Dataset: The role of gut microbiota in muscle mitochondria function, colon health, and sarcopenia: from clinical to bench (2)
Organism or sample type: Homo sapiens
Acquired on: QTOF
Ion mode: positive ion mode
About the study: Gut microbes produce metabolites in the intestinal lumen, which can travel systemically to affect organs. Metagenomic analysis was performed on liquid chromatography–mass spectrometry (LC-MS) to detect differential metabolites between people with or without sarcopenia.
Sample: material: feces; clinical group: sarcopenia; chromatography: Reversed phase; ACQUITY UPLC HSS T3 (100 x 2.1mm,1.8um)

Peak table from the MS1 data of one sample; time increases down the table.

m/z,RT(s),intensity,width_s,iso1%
351.214,432,9.5e2,66,32
694.141,432,2.7e2,4,-
483.198,432,8.2e2,4,-
157.974,432,3.6e2,19,-
313.321,433,4.2e2,7,-
391.284,433,8.9e2,3,-
519.327,433,3.6e2,3,-
89.060,433,3.2e2,10,-
413.266,434,1.0e3,3,-
223.169,434,3.0e2,4,-
570.457,434,2.9e2,3,-
430.331,435,4.6e2,5,-
353.229,435,3.0e2,6,-
380.315,436,7.2e2,4,-
403.295,437,4.8e2,2,-
288.289,437,2.8e2,6,-
421.306,437,8.0e2,3,-
335.219,438,8.3e2,100,-
187.064,438,3.2e2,6,-
258.279,439,5.9e2,4,-
323.183,439,3.2e2,11,-
475.303,439,2.5e2,2,-
390.358,440,9.7e2,4,-
432.238,441,9.9e2,3,-
453.167,441,8.4e2,3,-
119.085,441,8.3e2,3,-
261.101,441,3.3e2,5,-
89.060,442,4.1e2,21,-
81.070,442,3.6e2,7,-
80.948,442,2.5e2,4,-
99.979,443,3.4e2,3,-
288.289,443,3.1e2,3,-
313.141,443,1.1e3,3,-
262.981,445,8.3e2,68,-
286.143,446,1.2e3,3,-
329.005,446,3.6e2,2,-
327.008,446,3.4e2,2,-
82.998,446,3.3e2,4,-
275.200,447,4.7e2,8,-
364.269,447,3.2e2,3,-
261.101,447,3.2e2,11,-
286.238,447,2.8e2,9,-
275.164,448,5.7e2,2,-
357.278,448,4.3e2,3,-
517.313,448,2.5e2,2,-
307.189,448,4.0e2,17,-
519.328,448,3.0e2,9,-
323.183,450,4.1e2,6,-
353.230,450,3.0e2,8,-
80.948,450,3.7e2,4,-
240.987,451,4.0e2,22,-
228.196,451,3.3e2,13,-
269.211,452,1.1e3,28,-
319.224,452,3.5e2,7,-
595.347,453,6.1e2,3,-
519.328,453,5.8e2,3,-
517.313,453,3.4e2,2,-
95.086,453,2.7e2,5,-
473.289,453,4.3e2,7,-
364.269,453,3.5e2,4,-
300.290,454,4.2e2,3,-
378.311,455,7.7e2,4,-
751.509,455,7.2e2,2,-
421.316,455,6.8e2,3,-
81.070,455,3.2e2,10,-
416.213,455,2.7e2,2,-
229.141,455,2.7e2,5,-
415.320,456,1.0e3,3,-
455.313,456,6.7e2,3,-
309.204,456,6.6e2,42,-
82.998,456,2.8e2,4,-
526.431,457,3.1e2,3,-
426.261,459,1.1e3,3,-
448.243,459,4.8e2,2,-
355.263,459,1.5e3,3,28
429.239,459,8.6e2,3,-
819.513,459,5.8e2,2,-
498.244,459,5.4e2,2,-
408.311,459,4.9e2,2,-
449.334,459,4.2e2,3,-
361.199,459,3.9e2,3,-
321.206,459,3.3e2,2,-
261.185,460,7.7e2,4,-
137.060,460,5.9e2,3,-
151.075,460,1.4e3,3,-
326.233,460,1.1e3,3,-
191.107,460,5.1e2,3,-
519.328,460,4.7e2,4,-
327.337,461,1.0e3,3,-
331.188,461,7.4e2,3,-
295.117,463,7.0e2,4,-
91.055,464,1.4e3,4,-
846.439,464,1.1e3,3,47
446.253,464,1.0e3,4,31
473.264,464,9.9e2,5,38
107.086,464,8.5e2,4,-
397.201,464,5.9e2,3,-
526.431,464,3.3e2,3,-
867.369,464,6.5e2,2,-
77.039,464,3.7e2,3,-
